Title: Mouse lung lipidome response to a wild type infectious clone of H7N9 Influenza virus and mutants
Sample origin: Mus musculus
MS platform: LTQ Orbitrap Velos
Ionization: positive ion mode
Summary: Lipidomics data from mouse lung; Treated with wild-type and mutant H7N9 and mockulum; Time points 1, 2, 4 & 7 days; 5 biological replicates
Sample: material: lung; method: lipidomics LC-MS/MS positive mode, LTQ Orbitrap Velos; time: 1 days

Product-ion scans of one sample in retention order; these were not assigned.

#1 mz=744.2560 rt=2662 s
```text
mz:184.077 i:3
mz:207.055 i:1
mz:223.033 i:2
mz:267.052 i:4
mz:281.051 i:9
mz:297.033 i:6
mz:341.067 i:6
mz:355.090 i:26
mz:371.119 i:24
mz:429.100 i:100
mz:445.141 i:40
mz:519.156 i:4
mz:650.127 i:1
mz:651.224 i:5
mz:667.108 i:39
mz:680.645 i:2
mz:681.274 i:28
mz:684.598 i:4
mz:685.621 i:2
mz:687.592 i:1
mz:688.432 i:3
mz:726.655 i:3
```

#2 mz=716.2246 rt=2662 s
```text
mz:106.849 i:4
mz:134.927 i:4
mz:137.828 i:4
mz:159.001 i:4
mz:184.072 i:100
mz:228.757 i:4
mz:237.078 i:18
mz:280.940 i:5
mz:281.051 i:5
mz:285.005 i:7
mz:299.065 i:7
mz:341.018 i:9
mz:346.295 i:4
mz:355.068 i:22
mz:359.026 i:13
mz:397.001 i:4
mz:571.439 i:4
mz:577.487 i:7
mz:637.324 i:4
```

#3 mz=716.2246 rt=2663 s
```text
mz:184.060 i:7
mz:207.125 i:2
mz:223.071 i:4
mz:267.009 i:1
mz:281.031 i:10
mz:297.138 i:9
mz:341.079 i:4
mz:355.067 i:26
mz:371.082 i:28
mz:429.120 i:100
mz:430.084 i:3
mz:444.445 i:2
mz:445.113 i:48
mz:519.187 i:9
mz:651.145 i:13
mz:658.570 i:2
mz:665.374 i:2
mz:667.101 i:93
mz:667.950 i:3
mz:681.233 i:52
mz:697.711 i:2
mz:698.661 i:4
```

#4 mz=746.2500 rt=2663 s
```text
mz:184.011 i:38
mz:281.097 i:7
mz:297.167 i:6
mz:355.060 i:19
mz:356.203 i:11
mz:357.061 i:26
mz:371.092 i:20
mz:372.204 i:7
mz:373.196 i:25
mz:429.114 i:52
mz:430.095 i:47
mz:431.102 i:100
mz:445.150 i:17
mz:446.180 i:18
mz:447.173 i:30
mz:521.213 i:8
mz:575.604 i:34
mz:653.280 i:13
mz:669.152 i:65
mz:682.698 i:14
mz:683.326 i:53
mz:728.592 i:20
```

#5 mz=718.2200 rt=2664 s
```text
mz:184.012 i:19
mz:281.080 i:4
mz:299.054 i:4
mz:355.019 i:11
mz:356.143 i:7
mz:357.090 i:12
mz:371.117 i:11
mz:372.178 i:7
mz:373.102 i:11
mz:429.064 i:28
mz:430.141 i:25
mz:431.092 i:63
mz:445.092 i:11
mz:446.147 i:13
mz:447.160 i:39
mz:521.243 i:4
mz:653.144 i:11
mz:658.585 i:4
mz:667.450 i:5
mz:669.096 i:100
mz:683.189 i:54
mz:700.549 i:7
```

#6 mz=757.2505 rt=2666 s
```text
mz:124.999 i:3
mz:146.981 i:5
mz:170.875 i:3
mz:184.072 i:100
mz:185.076 i:18
mz:186.076 i:11
mz:203.822 i:4
mz:270.333 i:3
mz:357.351 i:3
mz:429.168 i:3
mz:466.911 i:3
mz:573.444 i:3
mz:577.487 i:3
mz:583.212 i:3
mz:586.458 i:2
mz:599.134 i:3
mz:626.570 i:2
mz:636.828 i:3
```

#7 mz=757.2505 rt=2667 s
```text
mz:184.053 i:100
mz:185.119 i:22
mz:186.123 i:12
mz:538.494 i:3
mz:551.722 i:2
mz:567.408 i:2
mz:572.512 i:2
mz:573.546 i:7
mz:574.452 i:3
mz:577.617 i:4
mz:583.618 i:2
mz:585.668 i:3
mz:627.389 i:5
mz:639.537 i:3
mz:658.605 i:3
mz:694.616 i:3
mz:696.518 i:3
mz:697.706 i:28
mz:698.562 i:21
mz:738.611 i:8
mz:739.631 i:15
mz:740.455 i:4
```

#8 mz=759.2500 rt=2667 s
```text
mz:183.996 i:100
mz:184.994 i:11
mz:281.034 i:16
mz:282.094 i:9
mz:341.068 i:2
mz:355.158 i:2
mz:429.134 i:3
mz:430.126 i:7
mz:502.377 i:3
mz:503.171 i:6
mz:504.209 i:15
mz:510.530 i:2
mz:520.392 i:2
mz:587.640 i:4
mz:617.563 i:2
mz:618.625 i:2
mz:629.374 i:1
mz:654.205 i:3
mz:696.611 i:2
mz:700.563 i:3
mz:740.878 i:6
mz:741.723 i:12
```

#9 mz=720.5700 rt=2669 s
```text
mz:104.107 i:1
mz:124.999 i:2
mz:184.072 i:100
mz:185.076 i:13
```

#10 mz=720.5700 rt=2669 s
```text
mz:184.027 i:100
mz:185.016 i:18
mz:431.107 i:2
mz:432.175 i:1
mz:433.163 i:1
mz:671.265 i:3
mz:685.331 i:3
mz:702.638 i:23
```

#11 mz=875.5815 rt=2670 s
```text
mz:217.175 i:3
mz:219.128 i:15
mz:346.181 i:6
mz:362.164 i:7
mz:524.409 i:6
mz:564.387 i:17
mz:579.446 i:6
mz:623.508 i:3
mz:624.484 i:100
mz:632.484 i:3
mz:686.469 i:3
mz:742.531 i:5
mz:743.561 i:17
mz:783.579 i:17
mz:787.488 i:4
mz:793.567 i:5
mz:798.736 i:3
mz:799.591 i:57
mz:828.655 i:10
mz:830.640 i:6
mz:845.715 i:2
mz:857.710 i:3
```

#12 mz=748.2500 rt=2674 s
```text
mz:184.066 i:97
mz:282.829 i:16
mz:357.135 i:31
mz:358.155 i:19
mz:359.089 i:17
mz:372.363 i:13
mz:373.240 i:18
mz:429.168 i:16
mz:430.100 i:38
mz:431.067 i:94
mz:432.181 i:97
mz:433.087 i:100
mz:447.089 i:40
mz:448.242 i:31
mz:449.210 i:40
mz:576.695 i:13
mz:649.438 i:26
mz:670.451 i:15
mz:671.155 i:84
mz:685.240 i:73
mz:729.628 i:19
mz:730.679 i:34
```

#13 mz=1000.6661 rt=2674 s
```text
mz:385.137 i:26
mz:431.424 i:28
mz:506.672 i:23
mz:513.465 i:48
mz:555.762 i:21
mz:580.351 i:20
mz:583.612 i:26
mz:718.283 i:23
mz:726.444 i:28
mz:740.526 i:26
mz:744.697 i:24
mz:759.603 i:26
mz:799.700 i:21
mz:813.241 i:34
mz:828.718 i:51
mz:838.360 i:21
mz:881.461 i:33
mz:903.872 i:23
mz:937.393 i:40
mz:941.486 i:36
mz:956.079 i:56
mz:982.742 i:100
```

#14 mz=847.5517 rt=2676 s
```text
mz:184.062 i:34
mz:293.238 i:11
mz:300.011 i:14
mz:503.593 i:12
mz:563.782 i:14
mz:576.450 i:26
mz:586.284 i:11
mz:587.539 i:21
mz:627.631 i:20
mz:661.850 i:12
mz:662.776 i:100
mz:664.608 i:13
mz:673.745 i:17
mz:675.647 i:63
mz:699.907 i:14
mz:760.832 i:13
mz:771.536 i:27
mz:785.599 i:17
mz:787.704 i:33
mz:815.441 i:16
mz:829.637 i:100
mz:830.791 i:23
```

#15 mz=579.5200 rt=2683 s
```text
mz:123.134 i:8
mz:135.143 i:11
mz:137.043 i:9
mz:149.109 i:9
mz:151.133 i:7
mz:165.159 i:5
mz:239.220 i:37
mz:240.191 i:34
mz:241.173 i:17
mz:247.300 i:13
mz:248.243 i:17
mz:249.289 i:9
mz:265.229 i:69
mz:266.188 i:100
mz:267.196 i:39
mz:321.356 i:11
mz:322.301 i:16
mz:323.335 i:12
mz:504.560 i:8
mz:505.510 i:20
mz:523.556 i:6
mz:561.481 i:5
```

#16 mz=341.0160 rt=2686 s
```text
mz:95.092 i:10
mz:109.079 i:6
mz:137.097 i:5
mz:149.082 i:2
mz:153.132 i:2
mz:164.040 i:2
mz:171.176 i:1
mz:203.179 i:2
mz:207.180 i:1
mz:247.303 i:2
mz:267.296 i:15
mz:281.334 i:6
mz:285.270 i:16
mz:294.292 i:2
mz:295.267 i:5
mz:296.190 i:2
mz:305.294 i:3
mz:322.359 i:8
mz:323.217 i:17
mz:324.991 i:100
mz:325.966 i:11
mz:327.036 i:2
```

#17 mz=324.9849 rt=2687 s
```text
mz:137.072 i:7
mz:151.194 i:7
mz:171.197 i:6
mz:177.223 i:11
mz:205.243 i:6
mz:211.067 i:6
mz:237.860 i:5
mz:251.183 i:19
mz:264.190 i:5
mz:265.334 i:16
mz:267.242 i:16
mz:268.174 i:6
mz:269.134 i:6
mz:279.244 i:33
mz:280.242 i:14
mz:288.260 i:4
mz:289.356 i:17
mz:293.277 i:4
mz:295.239 i:6
mz:297.200 i:6
mz:306.331 i:22
mz:307.319 i:100
```

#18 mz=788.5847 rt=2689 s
```text
mz:184.000 i:11
mz:185.080 i:1
mz:399.342 i:1
mz:524.320 i:1
mz:602.676 i:1
mz:603.585 i:100
mz:604.409 i:1
mz:605.294 i:1
mz:615.510 i:2
mz:616.572 i:11
mz:617.599 i:1
mz:634.548 i:2
mz:647.520 i:82
mz:648.413 i:2
mz:690.609 i:1
mz:730.556 i:11
mz:732.534 i:2
mz:770.022 i:2
mz:770.655 i:7
mz:771.578 i:1
```

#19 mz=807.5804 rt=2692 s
```text
mz:184.018 i:100
mz:185.062 i:19
mz:231.055 i:16
mz:451.285 i:4
mz:525.321 i:24
mz:577.685 i:22
mz:608.801 i:3
mz:622.660 i:21
mz:653.575 i:18
mz:665.635 i:4
mz:666.673 i:5
mz:702.601 i:4
mz:707.370 i:4
mz:719.453 i:6
mz:720.660 i:7
mz:731.585 i:4
mz:743.761 i:5
mz:744.522 i:7
mz:748.595 i:11
mz:749.600 i:7
mz:789.583 i:45
mz:790.389 i:5
```

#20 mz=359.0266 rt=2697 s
```text
mz:187.165 i:5
mz:195.173 i:8
mz:205.146 i:5
mz:247.175 i:9
mz:249.164 i:7
mz:261.263 i:7
mz:270.241 i:6
mz:271.174 i:5
mz:281.294 i:6
mz:285.320 i:6
mz:296.206 i:41
mz:299.176 i:20
mz:300.130 i:8
mz:303.102 i:7
mz:313.270 i:42
mz:314.210 i:81
mz:317.178 i:11
mz:324.296 i:6
mz:330.277 i:11
mz:340.276 i:19
mz:341.216 i:100
mz:342.231 i:46
```

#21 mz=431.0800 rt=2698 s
```text
mz:98.984 i:7
mz:147.065 i:2
mz:149.044 i:27
mz:150.043 i:4
mz:151.041 i:8
mz:167.054 i:7
mz:169.051 i:2
mz:208.952 i:3
mz:210.949 i:1
mz:225.042 i:5
mz:226.042 i:1
mz:227.038 i:3
mz:324.981 i:1
mz:326.982 i:3
mz:341.016 i:13
mz:342.017 i:17
mz:343.014 i:65
mz:344.993 i:2
mz:359.027 i:20
mz:360.027 i:28
mz:361.024 i:100
mz:431.085 i:24
```

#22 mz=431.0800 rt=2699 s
```text
mz:318.903 i:1
mz:320.953 i:2
mz:341.051 i:21
mz:342.066 i:35
mz:343.028 i:100
mz:343.883 i:4
mz:359.065 i:1
mz:360.053 i:1
mz:361.000 i:3
```

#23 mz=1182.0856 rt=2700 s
```text
mz:573.076 i:24
mz:601.067 i:58
mz:605.344 i:2
mz:673.122 i:25
mz:700.400 i:4
mz:701.079 i:81
mz:719.126 i:4
mz:751.581 i:2
mz:809.723 i:2
mz:823.322 i:2
mz:833.826 i:2
mz:939.312 i:1
mz:947.891 i:2
mz:1051.653 i:3
mz:1108.662 i:3
mz:1123.654 i:2
mz:1124.757 i:2
mz:1155.010 i:2
mz:1162.257 i:2
mz:1163.568 i:9
mz:1164.532 i:9
mz:1165.195 i:100
```

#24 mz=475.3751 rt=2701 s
```text
mz:99.088 i:45
mz:113.019 i:28
mz:141.014 i:63
mz:149.012 i:10
mz:155.055 i:64
mz:167.049 i:8
mz:169.083 i:36
mz:289.057 i:100
mz:301.374 i:3
mz:303.033 i:89
mz:307.129 i:58
mz:317.071 i:58
mz:317.720 i:3
mz:321.137 i:37
mz:335.156 i:37
mz:339.322 i:11
mz:401.221 i:4
mz:412.343 i:7
mz:415.304 i:3
mz:419.244 i:22
mz:430.435 i:7
mz:457.508 i:25
```

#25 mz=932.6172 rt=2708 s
```text
mz:268.978 i:3
mz:286.988 i:100
mz:287.992 i:15
mz:304.999 i:5
mz:341.002 i:1
mz:443.508 i:1
mz:485.203 i:2
mz:486.197 i:1
mz:647.271 i:1
mz:648.263 i:1
mz:914.508 i:1
```

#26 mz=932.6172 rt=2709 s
```text
mz:286.947 i:23
mz:287.986 i:3
mz:341.382 i:3
mz:627.577 i:100
mz:628.560 i:2
mz:647.466 i:1
mz:648.344 i:1
mz:668.763 i:2
mz:887.707 i:2
mz:914.735 i:1
```

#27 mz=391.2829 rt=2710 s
```text
mz:113.113 i:37
mz:141.132 i:1
mz:149.008 i:96
mz:167.015 i:21
mz:233.204 i:2
mz:261.140 i:17
mz:279.139 i:100
mz:280.138 i:2
mz:346.238 i:1
mz:355.310 i:2
mz:373.389 i:8
```

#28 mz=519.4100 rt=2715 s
```text
mz:281.173 i:16
mz:284.200 i:11
mz:393.405 i:6
mz:405.211 i:8
mz:413.190 i:13
mz:415.168 i:7
mz:438.333 i:10
mz:445.359 i:7
mz:456.439 i:12
mz:459.411 i:11
mz:460.688 i:9
mz:461.393 i:13
mz:473.752 i:14
mz:474.453 i:66
mz:475.242 i:6
mz:476.206 i:11
mz:483.567 i:18
mz:500.549 i:16
mz:501.425 i:100
mz:502.369 i:48
mz:503.099 i:28
mz:504.203 i:27
```

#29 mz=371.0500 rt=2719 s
```text
mz:129.001 i:10
mz:147.001 i:10
mz:161.058 i:3
mz:195.008 i:24
mz:237.072 i:3
mz:241.066 i:11
mz:253.002 i:2
mz:259.134 i:31
mz:269.104 i:4
mz:283.054 i:2
mz:286.968 i:2
mz:295.030 i:11
mz:311.044 i:9
mz:313.065 i:2
mz:325.332 i:5
mz:326.328 i:4
mz:328.002 i:2
mz:329.009 i:100
mz:352.284 i:5
mz:353.090 i:28
mz:354.141 i:3
mz:355.126 i:55
```

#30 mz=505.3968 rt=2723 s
```text
mz:155.013 i:6
mz:282.037 i:5
mz:283.068 i:14
mz:372.922 i:8
mz:388.014 i:7
mz:411.305 i:6
mz:417.151 i:7
mz:426.230 i:5
mz:431.387 i:7
mz:433.280 i:9
mz:442.191 i:5
mz:444.820 i:7
mz:447.346 i:14
mz:459.470 i:9
mz:460.355 i:37
mz:461.208 i:6
mz:463.333 i:8
mz:469.486 i:12
mz:487.281 i:100
mz:488.446 i:21
mz:489.251 i:8
mz:505.390 i:32
```

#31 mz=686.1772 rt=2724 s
```text
mz:117.070 i:5
mz:149.044 i:17
mz:184.072 i:14
mz:219.174 i:14
mz:221.084 i:16
mz:223.062 i:17
mz:225.042 i:10
mz:266.044 i:5
mz:281.050 i:18
mz:285.008 i:34
mz:299.061 i:21
mz:310.143 i:5
mz:341.014 i:23
mz:343.014 i:14
mz:355.068 i:100
mz:357.067 i:11
mz:358.401 i:5
mz:359.026 i:18
mz:360.024 i:13
mz:361.025 i:19
mz:429.085 i:7
mz:431.079 i:9
```

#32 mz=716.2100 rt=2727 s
```text
mz:184.194 i:89
mz:281.101 i:11
mz:353.363 i:8
mz:355.104 i:58
mz:356.125 i:23
mz:357.185 i:56
mz:371.104 i:78
mz:372.174 i:44
mz:373.189 i:100
mz:429.170 i:58
mz:445.192 i:31
mz:519.226 i:12
mz:547.644 i:11
mz:575.673 i:15
mz:653.279 i:14
mz:656.617 i:34
mz:657.608 i:13
mz:667.084 i:42
mz:681.246 i:48
mz:697.634 i:9
mz:698.570 i:31
mz:699.614 i:10
```

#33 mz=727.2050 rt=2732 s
```text
mz:184.107 i:7
mz:457.462 i:1
mz:543.518 i:11
mz:544.566 i:9
mz:547.666 i:3
mz:548.497 i:2
mz:561.479 i:2
mz:562.558 i:2
mz:586.565 i:2
mz:607.769 i:2
mz:625.719 i:1
mz:629.714 i:8
mz:639.695 i:2
mz:663.687 i:2
mz:667.472 i:87
mz:668.488 i:60
mz:669.531 i:5
mz:681.538 i:42
mz:682.520 i:100
mz:683.542 i:4
mz:708.579 i:1
mz:709.665 i:7
```

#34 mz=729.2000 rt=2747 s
```text
mz:183.986 i:100
mz:185.002 i:11
mz:545.494 i:6
mz:546.610 i:4
mz:549.178 i:2
mz:550.476 i:3
mz:564.373 i:2
mz:588.718 i:5
mz:630.601 i:7
mz:631.545 i:5
mz:668.518 i:4
mz:669.565 i:35
mz:670.494 i:27
mz:671.318 i:4
mz:682.508 i:3
mz:683.590 i:28
mz:684.505 i:19
mz:685.490 i:6
mz:710.816 i:12
mz:711.696 i:26
mz:712.495 i:5
mz:720.921 i:3
```

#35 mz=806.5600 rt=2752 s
```text
mz:183.982 i:100
mz:184.993 i:4
mz:185.994 i:1
mz:221.894 i:2
mz:389.307 i:10
mz:418.222 i:17
mz:566.438 i:1
mz:607.083 i:1
mz:611.584 i:2
mz:620.869 i:2
mz:621.627 i:7
mz:665.589 i:2
mz:701.651 i:3
mz:705.661 i:2
mz:719.536 i:8
mz:743.466 i:1
mz:746.616 i:2
mz:747.558 i:6
mz:761.696 i:1
mz:787.708 i:2
mz:788.660 i:17
mz:789.501 i:2
```

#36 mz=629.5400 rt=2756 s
```text
mz:203.221 i:2
mz:204.179 i:3
mz:269.282 i:4
mz:270.191 i:8
mz:271.253 i:2
mz:285.193 i:2
mz:287.265 i:2
mz:288.332 i:2
mz:341.331 i:53
mz:342.336 i:100
mz:343.324 i:68
mz:344.179 i:4
mz:345.249 i:4
mz:347.417 i:2
mz:396.461 i:2
mz:397.290 i:3
mz:566.533 i:2
mz:571.528 i:2
mz:584.287 i:2
mz:593.743 i:2
mz:611.606 i:6
mz:612.596 i:2
```

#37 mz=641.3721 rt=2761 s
```text
mz:184.140 i:5
mz:194.971 i:100
mz:269.246 i:7
mz:355.398 i:27
mz:456.387 i:10
mz:466.462 i:6
mz:503.567 i:6
mz:504.371 i:5
mz:513.661 i:6
mz:536.434 i:8
mz:559.629 i:6
mz:565.470 i:10
mz:577.577 i:12
mz:578.526 i:35
mz:581.350 i:11
mz:582.379 i:9
mz:583.470 i:15
mz:596.504 i:13
mz:605.522 i:8
mz:622.774 i:15
mz:623.517 i:27
mz:624.509 i:13
```

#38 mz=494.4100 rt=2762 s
```text
mz:184.074 i:2
mz:431.366 i:3
mz:448.431 i:21
mz:449.409 i:100
mz:476.431 i:11
mz:477.476 i:2
```

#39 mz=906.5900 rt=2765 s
```text
mz:287.055 i:28
mz:341.055 i:25
mz:355.120 i:42
mz:429.192 i:100
mz:430.085 i:15
mz:577.526 i:13
mz:601.667 i:54
mz:608.248 i:18
mz:627.708 i:12
mz:647.363 i:13
mz:721.578 i:17
mz:769.061 i:19
mz:782.651 i:21
mz:819.546 i:57
mz:821.676 i:28
mz:825.888 i:11
mz:843.719 i:28
mz:846.421 i:34
mz:848.769 i:25
mz:870.621 i:14
mz:888.815 i:77
mz:889.736 i:42
```

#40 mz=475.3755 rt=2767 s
```text
mz:83.071 i:6
mz:85.072 i:22
mz:97.101 i:3
mz:99.064 i:28
mz:113.113 i:23
mz:141.056 i:55
mz:149.028 i:14
mz:155.023 i:38
mz:166.991 i:3
mz:169.044 i:42
mz:289.052 i:100
mz:303.206 i:45
mz:307.156 i:31
mz:317.097 i:74
mz:321.158 i:22
mz:335.170 i:22
mz:363.273 i:3
mz:412.147 i:4
mz:419.196 i:16
mz:430.270 i:3
mz:457.388 i:12
mz:458.184 i:3
```

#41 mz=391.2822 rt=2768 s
```text
mz:113.117 i:33
mz:148.983 i:100
mz:167.013 i:22
mz:233.255 i:2
mz:261.030 i:27
mz:279.119 i:96
mz:279.945 i:2
mz:289.252 i:1
mz:331.305 i:2
mz:335.288 i:1
mz:373.417 i:8
mz:374.322 i:1
```

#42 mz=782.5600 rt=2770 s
```text
mz:184.029 i:100
mz:185.006 i:20
mz:186.062 i:8
mz:422.329 i:1
mz:496.483 i:1
mz:498.280 i:1
mz:528.295 i:1
mz:565.578 i:3
mz:598.613 i:1
mz:599.628 i:4
mz:641.620 i:4
mz:683.632 i:1
mz:695.454 i:1
mz:719.614 i:1
mz:722.499 i:3
mz:723.592 i:19
mz:737.658 i:1
mz:764.629 i:3
mz:765.493 i:1
```

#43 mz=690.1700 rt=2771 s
```text
mz:184.039 i:100
mz:185.126 i:6
mz:355.081 i:20
mz:356.103 i:19
mz:357.056 i:62
mz:358.065 i:21
mz:359.101 i:28
mz:371.126 i:18
mz:372.137 i:17
mz:373.095 i:55
mz:374.145 i:26
mz:375.108 i:30
mz:431.192 i:5
mz:432.165 i:4
mz:433.192 i:6
mz:449.247 i:5
mz:547.662 i:4
mz:548.560 i:12
mz:549.525 i:11
mz:671.638 i:13
mz:672.565 i:18
mz:673.232 i:7
```

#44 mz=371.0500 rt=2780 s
```text
mz:129.012 i:11
mz:147.050 i:8
mz:161.050 i:1
mz:195.039 i:22
mz:203.148 i:2
mz:237.116 i:1
mz:241.076 i:10
mz:252.991 i:1
mz:259.142 i:33
mz:269.066 i:4
mz:286.985 i:1
mz:295.052 i:15
mz:311.078 i:9
mz:313.134 i:3
mz:325.298 i:5
mz:326.318 i:3
mz:329.003 i:100
mz:329.749 i:10
mz:352.381 i:4
mz:353.143 i:25
mz:355.113 i:58
mz:356.034 i:3
```

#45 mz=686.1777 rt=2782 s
```text
mz:149.044 i:3
mz:184.073 i:1
mz:209.010 i:1
mz:221.085 i:1
mz:223.062 i:47
mz:225.041 i:16
mz:266.997 i:4
mz:281.049 i:37
mz:285.008 i:20
mz:297.080 i:7
mz:299.060 i:45
mz:341.016 i:8
mz:355.068 i:100
mz:357.067 i:1
mz:359.026 i:14
mz:361.024 i:2
mz:371.099 i:3
mz:429.086 i:16
```

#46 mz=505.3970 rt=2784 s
```text
mz:175.180 i:11
mz:253.226 i:11
mz:281.163 i:14
mz:283.105 i:11
mz:313.267 i:10
mz:323.315 i:12
mz:335.302 i:11
mz:341.256 i:7
mz:364.300 i:9
mz:378.422 i:9
mz:386.460 i:10
mz:411.460 i:14
mz:441.433 i:13
mz:442.215 i:21
mz:446.436 i:12
mz:447.372 i:22
mz:459.346 i:13
mz:460.373 i:100
mz:486.893 i:26
mz:487.596 i:88
mz:488.357 i:50
mz:496.930 i:50
```

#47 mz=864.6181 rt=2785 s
```text
mz:104.107 i:3
mz:120.965 i:3
mz:124.998 i:3
mz:127.129 i:2
mz:128.119 i:2
mz:146.981 i:10
mz:154.171 i:2
mz:184.072 i:100
mz:207.996 i:5
mz:224.938 i:2
mz:225.163 i:3
mz:253.262 i:2
mz:376.448 i:2
mz:408.472 i:2
mz:517.309 i:2
mz:521.888 i:2
mz:550.395 i:2
mz:574.486 i:4
mz:596.470 i:12
mz:679.570 i:2
mz:720.464 i:3
mz:733.642 i:2
```

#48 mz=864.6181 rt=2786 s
```text
mz:184.008 i:14
mz:237.963 i:7
mz:550.404 i:7
mz:560.197 i:7
mz:580.378 i:7
mz:623.660 i:10
mz:653.664 i:6
mz:657.618 i:6
mz:679.612 i:100
mz:734.644 i:6
mz:763.608 i:14
mz:776.783 i:6
mz:777.752 i:9
mz:779.710 i:95
mz:782.702 i:12
mz:801.686 i:9
mz:804.689 i:8
mz:805.598 i:15
mz:806.649 i:27
mz:832.724 i:8
mz:846.713 i:36
mz:847.757 i:15
```

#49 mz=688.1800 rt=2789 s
```text
mz:184.072 i:21
mz:223.062 i:66
mz:224.062 i:16
mz:225.056 i:25
mz:227.038 i:8
mz:281.050 i:42
mz:282.051 i:15
mz:283.048 i:21
mz:285.009 i:20
mz:286.008 i:9
mz:287.004 i:11
mz:299.060 i:53
mz:300.060 i:25
mz:301.057 i:35
mz:355.068 i:88
mz:356.069 i:45
mz:357.065 i:100
mz:360.027 i:7
mz:361.024 i:14
mz:429.086 i:10
mz:431.085 i:21
mz:547.474 i:12
```

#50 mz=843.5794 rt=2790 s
```text
mz:102.130 i:5
mz:104.106 i:6
mz:124.999 i:7
mz:148.179 i:6
mz:163.087 i:8
mz:184.072 i:100
mz:185.076 i:13
mz:186.077 i:7
mz:193.036 i:20
mz:198.973 i:38
mz:221.067 i:16
mz:274.901 i:6
mz:326.000 i:5
mz:503.038 i:5
mz:506.099 i:7
mz:537.762 i:6
mz:559.460 i:5
mz:601.432 i:5
mz:602.251 i:6
mz:651.923 i:6
mz:656.959 i:5
mz:714.377 i:6
```

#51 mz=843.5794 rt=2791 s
```text
mz:183.966 i:11
mz:193.006 i:4
mz:221.105 i:6
mz:483.417 i:9
mz:518.408 i:4
mz:519.425 i:8
mz:559.332 i:4
mz:583.517 i:46
mz:599.644 i:6
mz:603.439 i:8
mz:629.772 i:4
mz:651.696 i:8
mz:655.507 i:5
mz:656.669 i:9
mz:657.749 i:17
mz:658.693 i:100
mz:758.643 i:14
mz:783.660 i:11
mz:784.566 i:8
mz:785.765 i:7
mz:825.675 i:42
mz:843.590 i:25
```

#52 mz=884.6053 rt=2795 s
```text
mz:98.907 i:5
mz:139.958 i:5
mz:144.993 i:6
mz:146.982 i:6
mz:184.072 i:41
mz:262.047 i:16
mz:283.018 i:9
mz:341.303 i:8
mz:441.489 i:5
mz:528.209 i:6
mz:561.162 i:5
mz:590.323 i:5
mz:627.526 i:7
mz:735.722 i:5
mz:740.777 i:5
mz:749.816 i:5
mz:793.091 i:5
mz:797.499 i:67
mz:810.280 i:5
mz:812.517 i:6
mz:827.228 i:6
mz:884.602 i:100
```

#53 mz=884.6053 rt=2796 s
```text
mz:258.116 i:34
mz:600.400 i:5
mz:624.611 i:9
mz:627.611 i:60
mz:699.644 i:74
mz:700.340 i:5
mz:727.080 i:5
mz:737.489 i:6
mz:778.690 i:9
mz:783.647 i:16
mz:797.574 i:100
mz:799.784 i:7
mz:802.709 i:29
mz:804.201 i:5
mz:821.635 i:6
mz:824.564 i:13
mz:826.589 i:8
mz:828.508 i:9
mz:842.876 i:5
mz:848.697 i:11
mz:866.469 i:25
mz:867.610 i:15
```

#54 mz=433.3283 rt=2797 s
```text
mz:127.060 i:60
mz:141.066 i:66
mz:148.961 i:23
mz:167.033 i:3
mz:209.034 i:4
mz:210.885 i:5
mz:239.032 i:3
mz:275.089 i:93
mz:279.305 i:2
mz:289.077 i:100
mz:293.153 i:22
mz:307.136 i:27
mz:318.972 i:5
mz:320.904 i:40
mz:322.084 i:3
mz:322.910 i:33
mz:345.032 i:3
mz:370.227 i:3
mz:373.229 i:2
mz:388.252 i:2
mz:415.410 i:10
mz:416.405 i:4
```

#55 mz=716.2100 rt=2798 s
```text
mz:183.982 i:19
mz:267.126 i:6
mz:281.227 i:5
mz:355.088 i:36
mz:356.049 i:28
mz:357.073 i:55
mz:371.195 i:34
mz:372.169 i:22
mz:373.068 i:57
mz:375.203 i:5
mz:429.101 i:9
mz:431.183 i:11
mz:573.641 i:15
mz:574.553 i:18
mz:575.556 i:100
mz:579.668 i:5
mz:656.594 i:8
mz:657.627 i:5
mz:671.520 i:4
mz:697.662 i:9
mz:698.616 i:13
mz:699.508 i:5
```

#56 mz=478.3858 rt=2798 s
```text
mz:97.065 i:58
mz:100.112 i:86
mz:109.064 i:36
mz:123.079 i:41
mz:149.022 i:81
mz:184.072 i:100
mz:220.198 i:29
mz:220.962 i:30
mz:262.832 i:32
mz:394.834 i:30
mz:419.849 i:80
mz:478.392 i:59
```

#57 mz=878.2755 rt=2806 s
```text
mz:223.087 i:3
mz:266.992 i:12
mz:281.034 i:24
mz:297.157 i:5
mz:341.045 i:12
mz:355.086 i:100
mz:371.125 i:32
mz:429.129 i:27
mz:445.147 i:34
mz:503.121 i:23
mz:519.137 i:9
mz:577.059 i:17
mz:593.171 i:4
mz:695.691 i:3
mz:791.610 i:8
mz:799.192 i:3
mz:814.067 i:5
mz:815.260 i:51
mz:818.686 i:5
mz:819.651 i:24
mz:859.609 i:3
mz:860.630 i:7
```

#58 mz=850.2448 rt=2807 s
```text
mz:109.015 i:4
mz:120.965 i:23
mz:127.950 i:4
mz:169.926 i:4
mz:184.072 i:48
mz:222.012 i:100
mz:223.016 i:12
mz:224.016 i:7
mz:237.297 i:4
mz:238.777 i:5
mz:302.751 i:5
mz:342.307 i:5
mz:370.204 i:4
mz:397.650 i:5
mz:429.362 i:5
mz:535.637 i:4
mz:628.525 i:5
mz:650.515 i:7
mz:651.522 i:8
```

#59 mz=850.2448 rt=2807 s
```text
mz:221.903 i:22
mz:222.971 i:5
mz:266.995 i:6
mz:280.973 i:11
mz:340.980 i:9
mz:355.031 i:59
mz:371.044 i:23
mz:429.058 i:20
mz:445.079 i:22
mz:503.095 i:19
mz:519.140 i:7
mz:577.021 i:14
mz:628.585 i:3
mz:650.589 i:9
mz:651.550 i:4
mz:665.574 i:3
mz:748.548 i:9
mz:749.609 i:4
mz:813.381 i:3
mz:814.554 i:19
mz:815.214 i:100
mz:832.762 i:5
```

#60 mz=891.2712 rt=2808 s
```text
mz:292.173 i:23
mz:606.235 i:56
mz:607.373 i:23
mz:628.538 i:19
mz:630.949 i:30
mz:683.662 i:20
mz:703.632 i:18
mz:705.655 i:72
mz:706.738 i:100
mz:756.555 i:21
mz:790.533 i:21
mz:803.514 i:25
mz:806.480 i:31
mz:808.672 i:26
mz:830.682 i:57
mz:831.740 i:52
mz:832.573 i:44
mz:833.672 i:51
mz:858.594 i:23
mz:859.784 i:22
mz:872.656 i:72
mz:873.655 i:92
```

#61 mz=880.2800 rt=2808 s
```text
mz:184.022 i:12
mz:281.062 i:21
mz:282.119 i:11
mz:355.072 i:74
mz:356.060 i:34
mz:357.128 i:60
mz:371.128 i:15
mz:372.177 i:11
mz:373.079 i:12
mz:429.125 i:19
mz:430.156 i:10
mz:431.178 i:19
mz:445.195 i:16
mz:446.210 i:10
mz:447.103 i:22
mz:503.188 i:10
mz:504.196 i:16
mz:505.111 i:34
mz:579.150 i:11
mz:793.496 i:48
mz:817.140 i:100
mz:820.672 i:13
```

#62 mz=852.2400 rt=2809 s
```text
mz:281.002 i:10
mz:283.116 i:5
mz:341.067 i:4
mz:355.083 i:36
mz:356.066 i:21
mz:357.053 i:23
mz:371.094 i:9
mz:372.177 i:5
mz:373.127 i:7
mz:429.106 i:10
mz:430.144 i:6
mz:431.105 i:11
mz:445.205 i:9
mz:446.246 i:5
mz:447.177 i:9
mz:503.272 i:8
mz:504.234 i:5
mz:505.234 i:13
mz:579.170 i:10
mz:793.606 i:14
mz:816.590 i:25
mz:817.227 i:100
```

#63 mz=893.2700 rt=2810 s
```text
mz:357.770 i:27
mz:541.334 i:23
mz:561.516 i:46
mz:585.122 i:61
mz:609.516 i:54
mz:614.707 i:14
mz:671.354 i:23
mz:694.844 i:39
mz:708.720 i:22
mz:720.607 i:28
mz:744.962 i:13
mz:753.860 i:36
mz:791.626 i:30
mz:792.600 i:13
mz:808.650 i:25
mz:809.719 i:40
mz:818.076 i:38
mz:833.683 i:55
mz:837.675 i:16
mz:848.903 i:20
mz:861.577 i:35
mz:874.667 i:100
```
